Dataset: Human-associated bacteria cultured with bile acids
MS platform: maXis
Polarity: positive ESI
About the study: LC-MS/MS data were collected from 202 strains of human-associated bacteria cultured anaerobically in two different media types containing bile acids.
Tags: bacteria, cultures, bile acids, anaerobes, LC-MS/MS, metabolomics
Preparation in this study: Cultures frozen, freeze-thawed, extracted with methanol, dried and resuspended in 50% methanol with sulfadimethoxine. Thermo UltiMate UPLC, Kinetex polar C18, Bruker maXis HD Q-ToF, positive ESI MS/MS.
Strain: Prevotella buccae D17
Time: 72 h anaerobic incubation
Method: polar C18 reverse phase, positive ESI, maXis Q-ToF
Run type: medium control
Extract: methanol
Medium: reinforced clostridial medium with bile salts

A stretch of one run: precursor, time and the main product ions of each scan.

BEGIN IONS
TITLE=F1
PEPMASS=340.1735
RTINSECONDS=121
84.0253 15
86.0394 12
86.0777 25
110.0541 100
120.0639 26
129.0849 14
130.0332 19
147.0615 27
155.0766 30
159.0618 12
227.0933 25
244.1196 28
248.1074 13
249.0889 18
266.1167 46
288.1000 26
305.1278 34
323.1393 47
END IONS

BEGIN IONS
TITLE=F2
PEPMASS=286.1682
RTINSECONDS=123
84.0249 12
84.0607 15
86.0766 20
91.0363 11
93.0273 11
110.0525 24
114.0509 9
127.0705 100
129.0846 41
130.0903 18
132.0829 12
143.1047 33
155.0695 31
156.0596 13
198.0130 11
225.0905 10
229.1416 28
244.0142 10
END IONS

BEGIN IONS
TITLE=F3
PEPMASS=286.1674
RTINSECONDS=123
84.0245 40
84.0612 48
86.0759 27
110.0530 88
116.0530 24
127.0702 100
129.0857 36
136.0497 15
136.0699 16
141.0871 17
143.1026 59
155.0652 18
196.0537 16
197.0917 22
207.0788 16
215.0336 15
229.1444 42
253.1540 15
END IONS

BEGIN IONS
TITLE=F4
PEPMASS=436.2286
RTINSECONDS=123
86.0762 10
101.0547 6
110.0548 13
118.0477 5
129.0862 21
130.0317 6
131.0645 5
146.0456 7
159.0782 5
188.0582 100
189.0616 17
195.0758 7
197.0932 5
205.0894 7
223.0982 6
224.8456 6
243.0650 6
265.1592 5
END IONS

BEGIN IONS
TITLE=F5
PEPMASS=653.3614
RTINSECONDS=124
86.0772 20
129.0859 94
130.0919 22
197.1179 37
280.0672 28
286.1663 87
301.1484 18
325.1549 25
453.2540 19
465.2427 34
503.2223 18
536.2973 16
543.9219 17
564.3119 31
565.3149 34
584.7837 16
626.2488 19
653.3629 100
END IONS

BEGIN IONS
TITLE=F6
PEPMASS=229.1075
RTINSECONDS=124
84.0250 38
85.0240 3
86.0776 63
116.0534 100
118.0710 5
138.0764 6
140.0253 3
141.0873 4
156.0695 4
171.0838 2
183.0967 3
184.1026 3
END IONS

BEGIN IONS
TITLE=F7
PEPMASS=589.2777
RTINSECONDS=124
157.0484 9
187.0953 100
188.0976 14
198.0758 9
202.0691 69
203.0735 9
257.1134 16
259.0939 15
268.0847 30
275.1272 13
285.1120 93
286.1113 21
303.1204 82
340.1555 9
356.1853 17
357.1711 14
384.1828 30
402.1925 10
END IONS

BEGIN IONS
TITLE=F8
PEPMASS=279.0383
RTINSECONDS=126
84.0611 8
84.9405 6
86.0760 7
91.0340 10
100.0038 45
103.0363 13
112.0040 48
113.0098 9
120.0636 100
121.0661 10
130.0163 25
131.0323 6
132.0126 6
146.0125 13
149.0467 7
158.0116 56
166.0733 28
175.0727 11
END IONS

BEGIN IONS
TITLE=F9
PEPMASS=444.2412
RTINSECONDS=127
86.0403 2
86.0767 16
115.0673 3
129.0852 2
130.0338 14
147.0616 51
148.0629 4
173.1151 24
174.1178 2
185.1511 3
201.1115 3
213.0759 3
226.1120 3
227.0918 10
230.1021 14
231.1039 2
244.1192 100
245.1231 16
END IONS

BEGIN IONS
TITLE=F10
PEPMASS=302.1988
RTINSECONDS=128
84.0617 9
86.0406 11
86.0771 100
100.0580 9
101.0508 8
110.0544 14
115.0705 19
120.0627 11
127.0700 13
129.0884 11
130.0342 9
132.0875 11
143.0663 9
158.0813 7
183.1009 7
189.1117 9
199.1682 17
233.1444 9
END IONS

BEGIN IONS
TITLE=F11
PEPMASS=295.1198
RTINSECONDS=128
84.0241 48
84.0610 13
85.0629 5
95.0385 7
102.0353 6
107.0294 6
110.0526 22
120.0643 100
126.0463 7
129.0858 14
131.0344 6
136.0680 6
138.0491 7
146.0106 12
166.0728 35
212.1160 6
231.1012 13
281.1050 5
END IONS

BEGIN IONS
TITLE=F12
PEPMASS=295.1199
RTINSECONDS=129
84.0247 30
84.0604 13
86.0785 11
100.0014 5
102.0374 5
104.9804 7
110.0529 21
114.0455 6
120.0644 100
129.0836 9
143.1029 5
146.0146 20
166.0728 36
177.0932 7
182.1177 10
224.1603 5
231.1027 13
245.0690 6
END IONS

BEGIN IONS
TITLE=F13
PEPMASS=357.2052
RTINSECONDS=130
84.0249 27
84.0593 33
86.0783 93
102.0362 25
110.0544 49
127.0693 80
129.0854 38
148.0465 20
155.0674 100
156.0768 23
173.0790 37
185.0813 20
195.0729 24
211.1029 20
254.1230 19
268.1562 62
269.0548 19
295.1162 33
END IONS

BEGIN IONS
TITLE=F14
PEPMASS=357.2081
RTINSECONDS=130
84.0252 22
84.0614 62
86.0766 35
110.0537 15
127.0696 37
129.0856 49
136.0633 22
143.1028 36
144.1040 15
155.0658 100
171.0607 17
171.0978 23
173.0749 16
183.1320 17
216.0811 16
230.1370 16
240.1625 20
295.0896 20
END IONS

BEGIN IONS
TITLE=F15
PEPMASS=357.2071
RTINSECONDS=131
83.0416 15
84.0615 51
85.0644 13
86.0757 100
102.0365 20
110.0522 21
115.0698 13
120.0634 18
127.0707 27
129.0871 35
130.0486 17
136.0577 14
143.1019 31
155.0671 69
173.0768 14
197.0936 18
213.0780 18
245.1040 13
END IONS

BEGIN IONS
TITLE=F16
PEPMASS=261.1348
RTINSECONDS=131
84.0249 56
84.0612 49
85.0288 6
85.0646 7
86.0770 100
91.0356 5
102.0359 5
103.0372 6
110.0541 12
129.0856 22
130.0362 11
142.0342 10
159.0763 6
167.0677 23
177.0879 6
187.1098 6
195.0663 23
244.1561 6
END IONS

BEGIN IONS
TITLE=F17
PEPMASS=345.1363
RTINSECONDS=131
84.0619 19
86.0766 13
91.0349 13
98.0426 10
110.0532 17
119.0319 12
127.0695 11
129.0852 12
130.0479 46
136.0600 100
153.0513 19
155.0650 23
157.0803 14
169.1178 11
170.0499 15
205.0883 15
284.1322 23
343.1797 14
END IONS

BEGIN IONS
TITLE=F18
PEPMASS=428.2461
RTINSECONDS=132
86.0774 43
98.0400 14
100.0578 12
110.0528 32
114.0487 47
129.0880 25
130.0333 22
139.0737 10
147.0625 51
157.1214 18
166.0726 22
171.0598 11
227.0909 11
229.1502 12
230.1151 11
244.1219 100
245.1231 16
337.1369 11
END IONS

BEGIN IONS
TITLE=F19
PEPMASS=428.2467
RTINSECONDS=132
84.0603 13
86.0767 21
110.0541 6
114.0495 16
118.0679 6
127.0700 7
129.0867 11
130.0323 8
147.0608 38
155.0654 6
155.1011 7
157.1196 9
171.0632 10
227.0911 9
244.1194 100
245.1264 6
251.1321 5
374.1930 6
END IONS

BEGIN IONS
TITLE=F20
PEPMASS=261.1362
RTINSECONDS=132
84.0250 43
84.0614 33
86.0765 100
98.0466 5
104.0392 5
110.0541 9
112.0689 6
120.0639 7
129.0846 13
130.0334 12
133.0150 8
150.0441 5
167.0669 8
170.0479 5
195.0635 11
198.1088 7
244.1098 5
244.1501 9
END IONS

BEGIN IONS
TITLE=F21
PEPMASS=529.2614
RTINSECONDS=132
84.0617 18
102.0390 25
115.0681 24
127.0702 100
129.0869 33
136.0597 26
155.0698 18
159.0603 19
187.0565 35
187.0959 78
203.0944 26
204.0906 18
226.1066 58
234.1109 18
244.1193 93
244.1565 27
285.1474 17
331.1570 43
END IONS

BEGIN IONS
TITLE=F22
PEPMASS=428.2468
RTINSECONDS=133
84.0259 4
84.0606 4
86.0416 5
86.0764 25
101.0524 4
110.0537 4
114.0486 10
129.0869 6
130.0344 23
131.0400 4
143.0672 4
147.0617 61
155.0688 5
157.1194 24
171.0625 5
227.0926 9
244.1199 100
245.1237 12
END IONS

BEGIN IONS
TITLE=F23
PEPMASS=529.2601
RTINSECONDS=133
84.0602 35
115.0715 16
127.0723 29
141.0506 28
155.0684 65
159.0611 34
187.0583 23
187.0946 100
189.0711 15
191.1098 15
216.0901 15
244.1209 45
263.1048 16
327.1642 22
331.1555 39
343.1553 34
343.2325 17
436.2217 22
END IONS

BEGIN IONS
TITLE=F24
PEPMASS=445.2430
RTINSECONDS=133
84.0243 4
84.0603 3
86.0408 4
86.0771 10
115.0684 4
129.0860 6
130.0338 21
147.0613 58
148.0650 5
171.0614 3
173.1148 29
174.1168 4
199.0907 3
227.0926 15
228.0968 3
244.1191 100
245.1236 13
357.2109 2
END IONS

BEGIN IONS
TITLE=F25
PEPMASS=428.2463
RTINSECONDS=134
84.0608 3
86.0767 13
114.0486 7
115.0694 3
129.0864 3
130.0344 18
147.0616 54
155.0682 2
157.1208 7
185.1153 3
198.1104 3
200.1285 2
203.0881 2
209.1239 2
227.0919 14
244.1189 100
245.1210 14
END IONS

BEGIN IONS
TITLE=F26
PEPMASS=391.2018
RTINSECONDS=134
84.0617 11
86.0395 7
86.0763 14
110.0533 6
116.0518 11
120.0636 16
129.0841 7
164.0925 21
170.1050 6
189.0756 12
194.1054 7
212.1156 15
230.1287 100
231.1317 11
307.1580 21
309.1738 29
355.1819 16
357.1952 6
END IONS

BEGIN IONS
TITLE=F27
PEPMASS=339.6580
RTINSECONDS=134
86.0408 29
86.0770 18
110.0539 80
120.0640 100
129.0873 31
130.0352 15
136.0599 18
147.0623 25
155.0765 46
171.0652 16
175.1063 45
177.0883 39
227.0931 22
244.1165 19
249.0866 37
266.1149 66
305.1350 33
323.1390 60
END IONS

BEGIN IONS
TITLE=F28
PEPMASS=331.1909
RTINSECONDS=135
84.0256 81
84.0614 74
86.0767 100
102.0350 33
110.0517 26
127.0729 37
129.0841 70
130.0441 16
132.0831 20
136.0582 22
138.0363 17
169.0848 38
171.0559 19
173.0796 60
174.0862 20
175.0735 18
195.1064 21
217.1055 34
END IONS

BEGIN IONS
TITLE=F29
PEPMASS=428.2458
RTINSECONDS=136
84.0248 4
84.0606 3
86.0770 21
110.0539 3
115.0702 3
129.0851 3
130.0330 21
147.0612 54
148.0646 4
157.1185 14
227.0920 11
244.1190 100
245.1208 11
END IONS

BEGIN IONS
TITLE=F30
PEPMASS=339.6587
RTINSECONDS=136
84.0622 13
86.0405 23
110.0521 17
112.0693 8
115.0686 12
120.0641 100
129.0851 21
147.0630 8
158.0784 12
171.0626 13
175.1059 17
177.0885 58
227.0930 8
244.1569 11
249.0890 9
266.1109 10
305.1246 8
323.1373 12
END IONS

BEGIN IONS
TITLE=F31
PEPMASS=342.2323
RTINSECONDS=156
86.0769 50
98.0405 2
102.0364 2
112.0691 3
132.0861 3
183.1366 21
184.1403 3
197.0910 3
199.1688 4
211.1333 3
213.0739 6
214.1193 6
215.1279 23
216.1319 3
229.1441 100
230.1476 9
231.1533 2
243.1236 19
END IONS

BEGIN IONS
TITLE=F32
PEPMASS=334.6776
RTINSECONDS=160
86.0762 34
125.0549 7
141.0872 15
143.1023 8
156.0878 25
166.0735 7
167.0673 22
183.0994 6
183.1370 7
184.0946 19
195.0636 12
201.1111 100
202.1159 9
212.0923 49
213.0935 6
229.1064 6
229.1440 45
309.1415 9
END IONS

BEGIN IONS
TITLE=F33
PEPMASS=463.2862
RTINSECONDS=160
84.0608 16
86.0767 83
102.0361 19
110.0541 17
115.0698 16
118.0691 20
129.0862 44
157.0826 19
183.1372 14
198.1129 19
205.0897 20
215.1269 14
226.1076 71
229.1442 100
230.1478 19
231.1611 17
263.1277 16
339.1988 48
END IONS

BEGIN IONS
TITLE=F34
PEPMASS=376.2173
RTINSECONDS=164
86.0769 34
98.0406 5
103.0357 10
110.0540 5
120.0635 72
121.0669 4
143.1030 5
146.0459 4
183.1360 20
185.1501 9
188.0566 4
211.1328 4
217.1226 13
223.1446 8
229.1437 100
230.1450 6
244.1573 5
245.1193 5
END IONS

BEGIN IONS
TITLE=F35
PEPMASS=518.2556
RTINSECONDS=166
84.0614 6
86.0774 20
102.0388 4
110.0542 9
120.0645 10
129.0863 9
130.0484 4
136.0591 14
155.0677 4
215.1294 7
230.1288 6
306.0976 51
307.1045 12
373.1774 18
419.1861 100
420.1917 30
421.1873 5
518.2557 82
END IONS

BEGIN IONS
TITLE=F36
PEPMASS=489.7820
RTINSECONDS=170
86.0776 13
136.0605 8
173.1152 55
198.1126 7
201.1107 8
226.1075 35
229.1438 100
230.1470 13
243.1228 9
312.1599 9
326.1997 69
327.2031 14
340.1552 52
341.1577 12
408.2192 7
425.2479 15
453.2412 31
454.2463 7
END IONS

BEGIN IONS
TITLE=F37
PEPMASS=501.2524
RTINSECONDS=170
86.0764 14
120.0630 10
133.0448 12
136.0591 12
155.0663 21
173.1151 19
183.1350 14
213.0758 18
215.1289 21
229.1431 12
230.1021 100
231.1068 10
233.1200 10
252.1276 11
261.1127 13
337.2152 21
340.1572 11
365.2124 13
END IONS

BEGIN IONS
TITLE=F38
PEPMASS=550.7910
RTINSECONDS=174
116.0534 6
133.0448 8
136.0597 19
155.0670 13
183.1358 11
213.0755 13
217.1235 12
230.1027 100
231.1051 10
235.1331 13
245.1170 10
252.1255 10
263.1312 12
337.2163 34
338.2209 7
365.2121 26
399.1979 7
439.1917 32
END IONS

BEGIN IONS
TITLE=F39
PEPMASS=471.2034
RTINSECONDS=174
84.0246 18
86.0761 48
116.0544 11
120.0648 34
129.0507 16
141.0893 14
157.0841 10
167.0681 10
169.0812 10
171.0627 24
183.1355 15
185.0790 10
189.0738 22
211.1342 10
217.0712 34
217.1245 16
229.1435 100
245.1207 19
END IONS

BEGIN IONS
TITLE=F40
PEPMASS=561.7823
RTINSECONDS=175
86.0763 9
120.0626 10
136.0599 100
137.0629 9
217.1225 57
218.1252 5
229.1459 6
230.1006 14
235.1334 73
236.1366 15
245.1167 24
252.0854 6
263.1287 20
264.1341 6
360.1850 9
430.7134 23
431.2172 10
512.2521 5
END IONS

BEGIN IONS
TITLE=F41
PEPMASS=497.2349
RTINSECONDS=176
86.0774 10
116.0535 100
120.0640 11
136.0603 49
185.0430 11
230.0656 21
233.1166 21
243.0984 8
247.0947 12
261.1121 15
276.1256 8
323.0945 8
330.1349 7
341.0979 9
358.1285 36
359.1299 11
443.1531 9
460.1855 8
END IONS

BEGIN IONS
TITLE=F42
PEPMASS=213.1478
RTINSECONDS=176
84.0602 11
84.9408 9
84.9943 5
86.0777 48
95.0669 5
98.0424 10
100.0571 9
111.0744 4
113.0181 10
114.0747 44
138.1087 5
140.1281 100
141.1283 9
154.0543 4
168.1225 21
169.1270 4
185.1508 5
213.1494 13
END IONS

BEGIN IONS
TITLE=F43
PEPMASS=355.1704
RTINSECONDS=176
86.0746 19
171.1371 96
197.1137 22
235.1011 25
257.0681 20
296.1211 29
297.1325 49
303.1363 23
305.1477 27
306.1564 21
318.1059 41
320.1352 100
337.1402 28
342.1561 21
345.6663 42
346.1535 26
346.6682 77
347.1618 26
END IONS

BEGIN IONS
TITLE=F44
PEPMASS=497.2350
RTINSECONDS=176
86.0774 15
101.0516 7
116.0535 100
120.0649 12
136.0592 51
230.0666 19
233.1200 21
235.1326 9
244.0804 7
245.1169 7
247.0934 11
261.1186 8
279.1281 8
358.1291 20
359.1137 11
443.1561 9
460.1807 9
488.1794 7
END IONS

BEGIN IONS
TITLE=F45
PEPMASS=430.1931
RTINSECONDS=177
84.0235 10
86.0765 24
98.0453 7
102.0358 7
112.0220 7
185.1518 7
188.0566 10
199.1671 14
261.1164 11
310.1518 28
316.1323 8
330.1310 17
380.6582 100
381.1583 41
381.6599 13
383.1821 6
423.1850 8
430.1925 78
END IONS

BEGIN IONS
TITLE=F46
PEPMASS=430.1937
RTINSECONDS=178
86.0777 21
110.0545 11
120.0639 10
129.0848 9
147.0601 8
199.1662 11
270.1194 8
287.1474 14
310.1506 36
316.1340 17
330.1358 23
380.6567 100
381.1598 58
381.6595 16
407.2001 13
407.6952 11
424.1865 8
430.1936 49
END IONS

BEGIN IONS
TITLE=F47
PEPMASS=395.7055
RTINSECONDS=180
86.0765 50
120.0639 79
121.0681 31
127.0711 24
136.0592 75
155.0688 35
217.1230 100
229.1459 21
233.1145 37
234.1569 20
245.1184 58
246.1235 22
261.1205 36
274.1486 22
286.1652 20
302.1387 41
318.1401 27
383.2271 22
END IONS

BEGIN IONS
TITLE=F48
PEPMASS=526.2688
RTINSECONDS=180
120.0637 7
127.0697 10
155.0662 22
171.1337 9
183.1367 8
217.1216 15
229.1436 100
245.1177 9
302.1443 7
341.1424 7
343.1530 6
361.1695 7
371.1547 8
376.6772 11
379.1748 7
399.1978 12
425.2073 20
425.7057 7
END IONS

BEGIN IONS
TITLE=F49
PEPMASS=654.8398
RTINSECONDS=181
86.0767 45
120.0653 63
127.0707 35
129.0858 59
198.1004 43
211.1353 44
216.1134 59
229.1415 34
244.1237 100
249.1475 51
277.1488 51
279.1650 70
297.1712 61
474.7411 92
475.2443 63
612.8233 35
627.8175 33
628.3275 57
END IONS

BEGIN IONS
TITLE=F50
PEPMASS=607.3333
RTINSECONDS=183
86.0774 9
120.0657 6
133.0443 6
136.0596 14
155.0680 8
183.1353 13
185.1525 12
213.0764 12
213.1475 14
217.1213 6
230.1030 100
231.1078 12
245.1183 8
252.1233 6
337.2164 22
365.2113 16
376.2184 6
594.3217 8
END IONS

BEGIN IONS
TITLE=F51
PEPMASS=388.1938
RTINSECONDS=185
84.0222 18
171.1349 100
177.0898 28
199.1330 23
245.1169 24
283.1310 17
311.1343 22
318.1144 18
320.1374 59
346.6660 29
359.6625 36
360.1509 22
361.6557 47
362.1651 24
368.6659 39
369.1608 33
370.1639 19
384.6541 20
END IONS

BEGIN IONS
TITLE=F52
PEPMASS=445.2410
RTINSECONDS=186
120.0639 6
127.0700 10
136.0599 100
137.0640 9
155.0672 35
217.1223 51
218.1249 6
229.1440 80
230.1482 9
235.1338 42
236.1379 9
245.1186 25
263.1285 12
286.1676 27
337.2158 7
383.2238 26
384.2252 7
399.1985 23
END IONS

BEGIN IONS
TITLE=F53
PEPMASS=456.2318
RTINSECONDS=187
86.0801 5
120.0634 10
136.0600 100
137.0634 8
171.1337 3
183.1407 3
217.1219 3
219.1407 4
235.1343 35
245.1174 4
263.1300 6
286.1648 3
292.1230 4
325.1598 5
383.2262 7
405.2090 8
433.1830 3
439.1992 7
END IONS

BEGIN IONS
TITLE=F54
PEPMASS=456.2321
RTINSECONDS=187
86.0761 5
110.0551 3
116.0550 3
120.0647 4
136.0601 100
137.0639 19
141.0473 3
217.1186 3
229.1457 5
235.1352 33
236.1378 3
248.1195 3
263.1318 4
325.1599 7
345.1821 3
383.2226 4
405.2116 9
439.1946 10
END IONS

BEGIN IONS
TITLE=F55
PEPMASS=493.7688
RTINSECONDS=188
86.0764 16
116.0539 100
117.0577 13
120.0632 18
136.0602 35
155.0692 24
183.1369 28
197.1141 15
217.1223 36
229.1490 20
235.1388 12
245.1202 22
252.1252 16
263.1307 24
337.2149 24
360.1869 17
365.2105 17
389.2167 12
END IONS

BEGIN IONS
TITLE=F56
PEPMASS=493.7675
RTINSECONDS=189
84.0606 14
86.0774 36
102.0375 23
116.0547 100
136.0588 48
155.0664 42
183.1366 37
217.1223 46
229.1403 30
235.1354 32
240.1595 29
245.1121 38
337.2185 63
338.2177 21
371.1980 14
399.1972 48
400.2010 26
480.2821 25
END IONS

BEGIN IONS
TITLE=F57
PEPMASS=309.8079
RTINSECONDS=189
86.0745 100
92.0386 27
107.0296 29
119.0330 33
136.0577 97
138.0648 36
140.0040 28
237.0959 34
250.1479 40
255.0894 44
256.1097 28
264.0842 41
269.1003 28
271.0619 38
285.1129 30
290.1105 28
296.1421 30
308.0875 29
END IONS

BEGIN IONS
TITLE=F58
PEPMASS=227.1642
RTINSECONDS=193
81.0507 4
84.0600 5
86.0764 100
87.0798 11
96.0646 5
98.0481 4
98.0779 14
105.9175 4
108.0615 3
109.0852 3
113.0159 9
114.0728 17
120.0620 3
154.1437 45
155.1453 3
182.1377 17
199.1668 13
227.1617 6
END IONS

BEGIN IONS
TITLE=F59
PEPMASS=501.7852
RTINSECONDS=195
110.0545 17
120.0637 28
127.0699 21
136.0592 43
155.0675 31
185.1517 64
213.1500 20
217.1238 22
229.1437 100
233.1190 21
245.1190 13
252.1194 15
261.1154 22
286.1670 15
383.2210 34
384.2293 17
399.1956 16
400.1995 13
END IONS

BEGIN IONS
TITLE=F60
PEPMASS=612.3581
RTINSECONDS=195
84.0602 20
86.0765 41
171.1378 32
189.0765 23
197.1145 21
199.1321 87
227.0937 35
245.1050 100
296.1915 37
298.2043 20
342.1726 30
344.1748 89
345.1818 23
441.2480 22
455.2646 30
472.2902 32
583.3227 59
584.3292 36
END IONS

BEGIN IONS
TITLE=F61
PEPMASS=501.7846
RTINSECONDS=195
86.0769 18
120.0667 10
127.0701 12
136.0607 29
155.0667 19
183.1406 12
185.1514 42
213.1487 42
217.1221 26
218.1243 10
229.1432 100
230.1435 13
245.1173 28
261.1148 12
286.1696 19
302.1359 10
383.2232 33
399.1944 13
END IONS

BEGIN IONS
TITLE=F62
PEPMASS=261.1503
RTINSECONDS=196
86.0768 6
87.0785 3
91.0354 6
103.0353 3
105.0524 17
114.0723 4
120.0641 100
132.0647 4
149.0680 2
170.0900 5
188.1317 15
189.1345 4
216.1252 4
233.1538 2
261.1471 4
END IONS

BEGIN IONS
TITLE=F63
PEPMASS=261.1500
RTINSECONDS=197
81.0489 3
86.0778 11
91.0348 7
92.0402 3
93.0516 2
103.0371 8
105.0513 8
113.0170 7
114.0263 5
114.0740 4
120.0635 100
121.0636 5
129.0512 3
132.0654 10
170.0555 4
170.0916 3
188.1311 21
216.1280 3
END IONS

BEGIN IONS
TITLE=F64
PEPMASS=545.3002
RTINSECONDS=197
86.0768 48
136.0607 35
155.0668 27
173.1135 52
201.1115 71
217.1215 16
229.1427 100
235.1319 22
245.1192 22
261.1130 17
270.1388 19
286.1677 30
300.1844 17
301.1859 20
361.1978 14
383.2247 63
384.2344 15
530.2980 18
END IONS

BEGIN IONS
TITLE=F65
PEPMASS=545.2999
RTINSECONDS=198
86.0755 22
116.0534 24
120.0629 16
136.0588 45
155.0671 35
173.1140 91
174.1177 17
201.1117 100
211.0967 16
217.1216 16
229.1432 81
233.1239 15
245.1189 31
252.1280 18
286.1703 32
300.1880 44
328.1368 15
383.2184 58
END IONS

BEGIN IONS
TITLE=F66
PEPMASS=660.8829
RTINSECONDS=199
86.0778 14
120.0635 20
129.0855 12
169.1220 12
197.1153 23
199.0965 24
227.0917 63
229.1084 13
296.1885 41
314.1799 8
342.1714 8
344.1763 100
345.1795 14
395.2608 16
427.2651 9
455.2637 16
583.3238 38
584.3259 17
END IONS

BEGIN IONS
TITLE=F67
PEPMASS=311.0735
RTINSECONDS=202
92.0308 34
99.0355 4
108.0275 49
141.0368 4
154.0466 10
155.0547 7
155.9978 35
156.0624 100
156.9978 5
157.0646 3
173.0435 5
218.0115 7
230.0721 6
245.0941 11
246.0970 3
295.1022 5
296.1025 3
311.0713 19
END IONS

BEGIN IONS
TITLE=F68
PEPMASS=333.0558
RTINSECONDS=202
84.0623 9
112.9735 11
125.0150 10
130.0481 100
131.0546 19
132.9716 9
152.0216 11
154.9241 8
155.0062 10
157.0599 10
164.0315 10
168.1069 10
177.0384 11
244.8745 12
248.0912 10
313.1996 9
316.9749 9
333.0592 95
END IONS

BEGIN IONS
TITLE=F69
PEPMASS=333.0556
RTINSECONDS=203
86.0721 7
86.9746 8
107.0303 7
108.0223 7
120.0626 10
128.0402 6
130.0509 23
131.0491 6
142.0335 7
177.0438 8
181.0795 6
183.1046 13
213.9668 6
215.0673 6
240.0059 7
307.0671 7
308.0347 6
333.0568 100
END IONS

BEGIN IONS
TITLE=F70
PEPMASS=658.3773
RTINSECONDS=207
84.0234 19
120.0663 54
195.1020 36
200.1341 20
201.1071 19
211.1319 18
229.1115 19
245.0677 17
245.1061 100
246.1030 31
326.1608 28
342.1745 54
343.1533 23
344.1699 20
355.1616 26
410.7226 18
583.3217 69
638.3539 23
END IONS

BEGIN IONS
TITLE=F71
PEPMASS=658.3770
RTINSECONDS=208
101.0530 18
110.0556 29
129.0850 23
169.1196 16
201.0948 16
210.0853 16
211.0690 16
245.1029 100
246.1143 15
342.1692 18
344.1714 18
427.2763 20
455.2661 41
466.1730 18
486.2715 22
523.8137 15
584.3275 16
639.3611 24
END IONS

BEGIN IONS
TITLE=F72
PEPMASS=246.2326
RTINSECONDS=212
88.0569 38
104.0515 3
106.0685 31
107.0686 5
110.0484 3
121.0672 5
125.0822 4
129.0336 3
143.0712 3
172.0135 3
184.9334 3
193.8521 4
202.1990 5
223.0023 4
228.2204 20
229.2228 4
230.0312 3
246.2324 100
END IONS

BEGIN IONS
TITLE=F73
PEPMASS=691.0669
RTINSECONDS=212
84.0258 16
86.0767 16
108.0279 15
110.0529 16
120.0639 20
121.0680 23
129.0869 21
199.0949 31
227.0913 29
233.1540 21
245.1091 23
344.1765 100
400.9183 16
497.3093 19
524.3117 18
567.1708 21
583.3189 39
585.3417 17
END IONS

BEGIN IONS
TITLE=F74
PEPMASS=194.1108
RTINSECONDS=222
77.0180 8
91.0084 10
91.0345 9
104.9959 9
107.0299 100
108.0317 9
128.9347 6
135.0297 93
136.9135 12
142.9575 7
149.1165 12
152.9374 10
166.1021 12
169.0689 8
END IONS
